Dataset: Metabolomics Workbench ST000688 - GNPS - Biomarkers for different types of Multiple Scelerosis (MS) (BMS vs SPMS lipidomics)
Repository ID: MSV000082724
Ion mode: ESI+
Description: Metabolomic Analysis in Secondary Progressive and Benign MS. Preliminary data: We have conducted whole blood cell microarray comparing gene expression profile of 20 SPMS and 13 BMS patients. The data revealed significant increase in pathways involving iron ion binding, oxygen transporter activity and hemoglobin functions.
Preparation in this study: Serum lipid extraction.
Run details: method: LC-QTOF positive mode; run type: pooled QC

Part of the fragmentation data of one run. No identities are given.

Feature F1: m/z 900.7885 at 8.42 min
900.7878;100
841.6070;12
86.0979;6
829.7167;5
198.0887;3
717.6103;3
184.0721;2
695.6320;1
897.8580;1
837.7093;1

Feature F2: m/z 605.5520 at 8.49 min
264.2690;100
265.2724;78
236.2370;42
587.5958;40
237.2405;29
282.2793;15
283.2829;12
252.2686;11
575.5958;10
250.2522;8
254.2478;8
251.2556;7
255.2513;6
253.2720;6
224.2369;4
603.6028;3
603.6631;3
109.1003;3
267.2680;3
341.3603;3
121.1011;2
135.1171;2

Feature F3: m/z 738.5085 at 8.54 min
738.5064;100
165.0901;14
310.1415;10
369.3513;10
703.5688;4
721.5748;3
721.6878;1
310.1622;1
88.1137;1
147.1183;1
215.1833;1
161.1313;1
427.3296;1
309.2915;1

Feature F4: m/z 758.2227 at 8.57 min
758.2211;100
184.0724;25
281.0501;15
503.1063;12
429.0882;8
355.0692;7
341.0168;7
415.0364;6
299.0610;4
221.0824;3
359.0299;2
147.0643;1
326.9650;1
207.0319;1
295.1021;1
149.0436;1
239.0937;1
266.9983;1
741.1862;1
755.7672;1
369.1201;1
475.0002;1

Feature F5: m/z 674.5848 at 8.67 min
674.5844;100
658.6106;20
656.6410;3
656.6143;1
672.4238;1

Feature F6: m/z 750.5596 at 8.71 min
750.5558;100
88.1127;10
709.3640;10
369.3510;2
361.2729;2
725.5816;1
310.3147;1
690.6426;1
452.3183;1
392.2948;1

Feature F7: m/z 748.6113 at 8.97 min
748.6160;100
432.3503;12
184.0718;7
731.5883;4
450.3635;4
730.5853;3
713.5740;3
185.0753;2
731.7068;2
492.3693;2
689.5917;1
731.6274;1
647.5537;1
209.0091;1
730.7184;1
225.0015;1
731.7755;1
730.7336;1
700.6027;1
607.5555;1
461.2928;1
308.2937;1
731.5522;1
688.6647;1
385.2736;1
663.5612;1
102.1269;1

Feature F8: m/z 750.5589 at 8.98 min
709.3802;100
750.5580;70
88.1122;7
710.3853;3

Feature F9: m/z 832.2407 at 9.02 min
832.2390;100
355.0687;25
281.0506;7
773.5073;6
503.1060;5
429.0874;5
184.0721;4
649.5142;4
221.0826;4
415.0362;3
341.0184;2
299.0609;2
577.1232;2
772.6091;1
295.1025;1
266.9986;1
815.2161;1
489.0562;1
400.9860;1
359.0286;1
147.0641;1
207.0307;1
185.0745;1
239.0929;1
326.9643;1
369.1202;1
225.0429;1

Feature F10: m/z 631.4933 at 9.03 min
631.4937;100
293.2111;16
265.2522;1
595.5491;1
332.2479;1
278.2840;1
133.0992;1
167.1028;1
280.2916;1

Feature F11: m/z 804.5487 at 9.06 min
804.5504;100
184.0721;32
621.4839;16
745.4756;15
414.2682;4
413.2642;4
493.4276;2
786.6810;1
744.6366;1
575.5013;1
722.5782;1
495.4355;1
802.0990;1
744.6063;1

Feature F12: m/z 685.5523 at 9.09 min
468.4132;100
440.3819;62
467.4098;47
439.3781;32
496.4445;24
412.3513;23
685.5520;16
411.3470;16
495.4420;10
524.4780;8
317.2087;6
183.1742;4
369.3535;2

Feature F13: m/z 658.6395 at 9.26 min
640.6279;100
658.6474;34
360.3512;19

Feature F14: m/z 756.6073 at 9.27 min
756.6057;100
696.5837;38
337.2405;16
355.2509;7
184.0721;2
397.2915;2
714.5995;2
416.3090;2
687.5616;1
415.3025;1
633.5450;1
373.2613;1
356.2576;1

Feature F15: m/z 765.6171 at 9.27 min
680.6169;100
664.6458;10
683.6249;8
580.5391;7
573.4830;5
763.1390;5
466.3982;4
465.3955;4
467.4053;3
468.4052;3
494.4181;3
576.4999;3
706.4867;3
520.4437;3
660.6677;2
184.0705;2
487.3748;2
599.4965;2
604.5287;2
463.3807;2
521.4473;2

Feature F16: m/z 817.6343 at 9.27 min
817.6313;100
757.6110;17
184.0726;6
697.5895;4
680.6200;1
185.0762;1
757.5413;1
756.6094;1
537.3856;1
759.5912;1
337.2420;1
645.4742;1
781.5614;1
696.5779;1
338.2461;1
617.4526;1
541.4260;1
563.4069;1
513.3906;1

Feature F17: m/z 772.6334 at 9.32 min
772.6370;100
549.4892;17
184.0729;15
501.3943;5
499.3781;5
687.5651;3
600.5062;2
712.5663;2
473.3642;2
161.1321;1
640.6293;1
527.4070;1
755.6232;1
352.2192;1
754.6445;1
754.5338;1
494.4287;1
432.2845;1
526.4758;1
698.6528;1

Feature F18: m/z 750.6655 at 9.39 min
750.6685;100
88.1128;14
453.3939;12
491.4083;7
575.5031;6
561.4875;6
477.3932;5
451.3773;4
479.4103;4
547.4728;3
533.4556;3
505.4242;3
519.4417;2
507.4411;2
465.3925;2
589.5196;1
493.4261;1
549.4886;1
535.4715;1
733.6357;1
563.5031;1
463.3789;1
732.7207;1
263.2367;1
603.5348;1

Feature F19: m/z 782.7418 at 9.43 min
782.7369;100
184.0723;59
264.2681;19
502.4981;17
723.4969;15
599.5009;9
88.1125;6
551.5009;6
523.4759;6
780.0519;3
146.9796;3
577.5196;2
236.2366;2
88.0780;2
124.9997;2
599.5482;2
780.1901;1

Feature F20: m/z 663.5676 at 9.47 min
663.5619;100
369.3524;28
495.2647;20
551.3289;18
607.3914;17
295.2257;12
439.2009;6
277.2166;4
294.2105;3
526.8971;3
293.2097;3
661.4274;2
525.8984;2
543.9262;2
287.2735;1
161.1322;1
383.1401;1
259.2453;1
135.1145;1
645.6133;1
327.0798;1
544.9110;1
645.6887;1
603.8904;1
603.6081;1
179.1417;1

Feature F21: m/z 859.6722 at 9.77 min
859.6787;100
847.6762;19
184.0728;4
842.6981;2
619.4716;2
569.4481;1
593.4527;1
545.4636;1
567.4420;1
799.5981;1
185.0782;1
586.4567;1
856.9315;1
550.5062;1
547.4700;1
557.4487;1
577.4211;1
555.4395;1
597.4961;1
595.4656;1

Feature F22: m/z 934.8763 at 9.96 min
934.8794;100
849.6959;22
876.7133;20
311.2942;6
850.7028;4
875.7087;3
588.5036;3
283.2630;2
874.6828;1
649.5098;1
917.7546;1
589.5123;1
877.7045;1
623.4874;1
587.4996;1
624.5018;1
833.7227;1
906.8051;1
613.4979;1
648.5045;1
877.7393;1
652.4841;1
612.5020;1

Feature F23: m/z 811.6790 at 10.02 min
811.6783;100
184.0724;12
185.0762;1
509.4598;1
549.4838;1
531.4395;1
555.4343;1
809.0574;1
495.4429;1
561.4889;1

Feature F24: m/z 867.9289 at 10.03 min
523.4734;100
595.4664;54
563.4954;46
564.8002;38
563.7872;38
623.4988;32
562.4935;27
851.7089;27
587.5980;26
600.5101;25
597.4819;25
547.4702;24
612.8765;21
262.2504;17
565.8080;17
849.7150;17
589.5211;16
288.2380;15
184.0780;15
161.1279;15
611.5068;14
603.5280;14
579.5168;14
577.5211;14
565.5244;14
561.4941;14
860.7284;13
601.5289;11
89.1149;11
263.2554;11
585.5966;10
575.4905;10
574.4888;10
565.5563;10
564.5129;10
562.7831;10

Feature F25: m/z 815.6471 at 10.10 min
184.0727;100
799.6794;31
559.5643;10
797.6932;9
264.2678;8
559.4658;7
265.2699;6
573.4891;5
537.4913;5
261.2205;4
558.5521;4
236.2368;3
586.5855;3

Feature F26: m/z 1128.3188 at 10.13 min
1128.3167;100
355.0710;11
429.0854;10
503.1086;6
651.5214;3
1111.2919;3
221.0832;3
281.0519;3
699.5387;3
295.1047;2
299.0607;2
627.5216;2
903.7162;2
184.0753;2
651.1441;1
625.5214;1
577.1223;1
415.0435;1
851.7090;1
675.5423;1
625.4992;1
1003.7349;1
225.0471;1
369.1221;1
359.0306;1
673.5135;1
147.1140;1
387.2854;1
653.5292;1

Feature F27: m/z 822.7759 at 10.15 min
549.4792;100
577.5102;87
548.4752;84
524.4753;80
525.4786;76
523.4661;52
576.5071;45
551.4937;33
522.4598;31
550.4903;27
547.4724;26
579.5253;17
575.5030;16
521.4532;13
605.5411;13
578.5220;12
604.5402;8
805.7224;6
520.4429;4
553.5095;4
820.0879;3
552.5059;3
264.2391;3
263.2350;3
787.7087;2
313.2719;2
314.2778;2

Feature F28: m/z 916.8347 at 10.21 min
916.8424;100
605.5494;20
601.5173;11
612.6064;9
599.5020;9
264.2681;6
88.1124;6
603.5327;5
899.7691;4
262.2528;3
881.7598;2
898.8531;2
265.2516;1
636.6276;1
617.5143;1
339.2896;1
263.2363;1
615.4985;1
575.4994;1
337.2743;1
898.7860;1
856.7452;1

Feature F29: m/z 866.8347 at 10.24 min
866.8270;100
586.5911;24
264.2678;18
855.7433;7
236.2363;6
599.5016;4
262.2525;3
577.5170;2
584.5751;2
612.6076;2
586.4911;1
364.3577;1
261.2219;1
624.5015;1
584.4691;1

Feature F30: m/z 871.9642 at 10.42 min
575.5021;100
599.5039;71
855.7430;50
601.5181;39
573.4850;35
551.4996;20
577.5186;20
614.6157;19
603.5367;14
589.6056;13
616.6266;10
265.2690;9
184.0756;9
588.5965;9
549.4902;9
264.2648;8
598.4885;8
615.6091;7
287.2339;7
591.5386;6
262.2521;6
574.4870;6
574.5107;6
854.7169;6
811.8016;6
236.2339;6
250.2525;5
617.6609;5
615.5022;5
605.5568;5
613.6044;4
266.2659;4
263.2588;4
589.5125;4
261.2179;4
575.4768;4

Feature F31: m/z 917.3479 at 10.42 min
612.8854;100
917.3451;88
613.8923;68
611.8799;11
614.8945;7

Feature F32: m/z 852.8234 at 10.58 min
579.5255;100
578.5226;86
553.5099;54
552.5064;52
577.5186;24
551.5016;22
550.4892;6
607.5585;4
581.5412;3
835.7670;3
580.5370;2
606.5529;2

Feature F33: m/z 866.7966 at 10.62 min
866.7980;100
593.5407;13
567.5242;12
578.5211;11
592.5367;11
579.5250;10
566.5214;9
565.5162;4
591.5323;3
577.5177;3
584.5291;1
564.5053;1
604.5342;1
610.5460;1
607.5559;1
583.5245;1
606.5552;1
864.0093;1
609.5396;1
849.7833;1
603.5352;1

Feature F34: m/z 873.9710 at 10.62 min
575.5030;100
601.5186;80
577.5164;70
576.5078;33
603.5313;24
600.5054;23
591.5333;18
856.7512;17
578.5225;11
857.7589;10
602.5192;10
574.4918;10
599.5056;9
617.6262;8
573.4847;6
616.6269;6
593.5409;5
264.2694;4
592.5371;4
263.2364;4
265.2522;4
265.2705;3
339.2870;3
266.2757;3
615.6288;3
567.5242;3
552.5053;3
319.2650;2
313.2733;2
245.2236;2

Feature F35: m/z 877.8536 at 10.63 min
578.5201;100
604.5367;85
577.5174;71
603.5336;56
576.5064;33
580.5367;28
575.5031;18
579.5322;17
860.7786;9
606.5508;5
265.2520;4
874.9744;4
605.5482;3
266.2556;2

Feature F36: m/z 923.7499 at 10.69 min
923.7489;100
907.7728;10
625.5165;1
603.5306;1
627.5281;1
619.5577;1
643.6583;1
602.5210;1
623.5018;1
626.5182;1

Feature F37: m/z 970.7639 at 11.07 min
970.7677;100
673.6102;63
671.5939;54
601.5162;36
912.8096;34
603.5305;21
599.5051;18
675.6263;15
953.8453;13
910.7902;9
885.7826;8
669.5838;5
953.8802;5
411.3814;5
672.5994;5
602.5180;5
575.5039;4
967.6722;3
670.5845;3
952.9294;3
649.6103;3
935.8415;3
263.2396;3
845.5488;3
573.4898;2
863.5735;2
697.6085;2

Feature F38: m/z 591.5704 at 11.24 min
591.5710;100
57.0726;1
71.0870;1
85.1019;1
574.3971;1
291.2378;1
97.1025;1
99.1168;1

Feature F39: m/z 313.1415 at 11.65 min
149.0224;100
91.0544;80
205.0847;21
313.1417;16
269.0337;8
226.9869;8
105.0293;5
296.1900;5
210.9280;4
187.0324;3
144.9809;2
121.0328;2

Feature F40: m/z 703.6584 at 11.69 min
703.6584;100
184.0729;22
685.5669;1
701.3867;1
124.9986;1

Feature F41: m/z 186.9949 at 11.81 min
104.9918;100
127.9547;44
169.9651;33
186.9927;23
145.0976;14
88.0224;8
145.9689;5
169.0863;5
85.9573;5
85.9466;4
113.9406;4
67.9360;3
129.0701;3
105.0268;3
55.0549;2
83.0867;2
128.0899;2
127.1238;2
51.9448;2

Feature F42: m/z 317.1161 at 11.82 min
317.1153;100
256.9621;21
88.1121;7
274.9731;7
261.2334;5
256.9400;5
256.9162;4
257.2439;3
299.1785;3
211.1467;2
182.0879;2
172.1158;2
300.2596;2
299.2749;2
258.9863;2
258.2639;2
257.1447;2
214.9539;2
98.9740;1
292.9788;1
258.2469;1
257.0124;1
233.1101;1
58.0844;1
58.0665;1
71.0857;1
197.0447;1
128.9523;1
86.0954;1
84.0957;1
282.2528;1
274.0712;1
256.8800;1
221.0578;1
